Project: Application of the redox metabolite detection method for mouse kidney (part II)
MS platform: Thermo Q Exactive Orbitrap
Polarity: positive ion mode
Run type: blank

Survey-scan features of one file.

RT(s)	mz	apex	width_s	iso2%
444	156.077	3.2e4	13	-
444	426.884	3.2e4	22	-
444	204.123	2.6e4	45	-
444	259.238	2.5e4	9	-
444	303.903	2.4e4	22	-
446	243.936	2.9e4	36	-
446	203.143	2.8e4	60	-
446	214.099	2.5e4	30	-
446	184.133	2.4e4	40	-
446	254.211	2.2e4	12	-
447	127.086	3.0e4	48	-
447	208.934	2.5e4	57	-
447	241.191	2.4e4	13	-
447	343.295	2.2e4	9	-
447	417.376	2.1e4	15	-
449	163.112	3.1e4	63	-
449	539.163	2.9e4	30	-
449	240.195	2.8e4	12	-
449	242.211	2.6e4	7	-
449	117.066	2.6e4	21	-
450	332.999	3.4e4	279	-
450	247.226	3.0e4	102	-
450	288.253	2.6e4	37	-
450	260.149	2.6e4	39	-
450	191.128	2.5e4	13	-
450	218.138	2.4e4	15	-
452	252.123	3.3e4	179	-
452	236.164	3.3e4	85	-
452	153.138	2.9e4	12	-
452	570.457	2.7e4	10	-
452	305.268	2.3e4	54	-
453	332.005	3.1e4	205	-
453	268.104	2.8e4	127	-
453	425.214	2.8e4	16	-
455	546.463	2.5e4	33	-
455	125.107	2.4e4	6	-
456	142.134	3.3e4	25	-
456	208.169	2.6e4	33	-
456	476.322	2.2e4	12	-
456	137.096	2.2e4	18	-
458	444.851	2.5e4	30	-
458	344.227	2.4e4	30	-
461	142.086	3.0e4	72	-
461	145.170	2.8e4	18	-
461	400.254	2.3e4	27	-
461	151.012	2.0e4	10	-
461	187.133	2.0e4	21	-
462	158.081	2.9e4	22	-
462	256.165	2.7e4	54	-
462	195.138	2.4e4	46	-
462	760.220	2.0e4	19	-
465	537.355	3.4e4	19	-
465	189.123	3.3e4	287	-
465	193.159	2.9e4	55	-
465	154.123	2.8e4	19	-
465	326.881	2.4e4	36	-
465	99.055	2.1e4	10	-
465	235.153	2.0e4	12	-
467	183.160	3.2e4	28	-
467	236.073	2.8e4	37	-
467	117.066	2.7e4	27	-
467	147.984	2.7e4	34	-
467	213.185	2.6e4	10	-
467	243.206	2.5e4	19	-
467	144.102	2.2e4	15	-
467	290.884	2.1e4	18	-
467	201.168	2.1e4	6	-
468	175.112	2.8e4	33	-
468	343.895	2.7e4	19	-
468	208.934	2.7e4	36	-
468	135.044	2.4e4	13	-
468	355.116	2.3e4	25	-
470	184.133	2.6e4	31	-
470	441.297	2.6e4	21	-
470	343.295	2.0e4	21	-
471	157.086	2.5e4	33	-
473	374.857	2.5e4	34	-
473	125.107	2.3e4	12	-
473	107.070	2.1e4	21	-
473	284.294	1.7e4	9	-
474	229.191	2.2e4	18	-
474	116.002	2.1e4	9	-
477	254.211	3.0e4	43	-
477	570.457	2.0e4	21	-
479	139.075	3.4e4	218	-
479	471.105	2.7e4	25	-
479	327.252	2.3e4	10	-
479	588.446	2.3e4	18	-
480	338.884	2.8e4	21	-
482	283.165	3.0e4	39	-
483	518.432	2.9e4	52	-
483	314.146	2.8e4	15	-
483	184.144	2.8e4	31	-
483	493.408	2.6e4	25	-
483	124.041	2.2e4	13	-
483	164.067	2.0e4	9	-
485	330.336	2.9e4	7	-
485	400.305	2.6e4	30	-
485	445.119	2.3e4	21	-
485	224.164	2.1e4	16	-
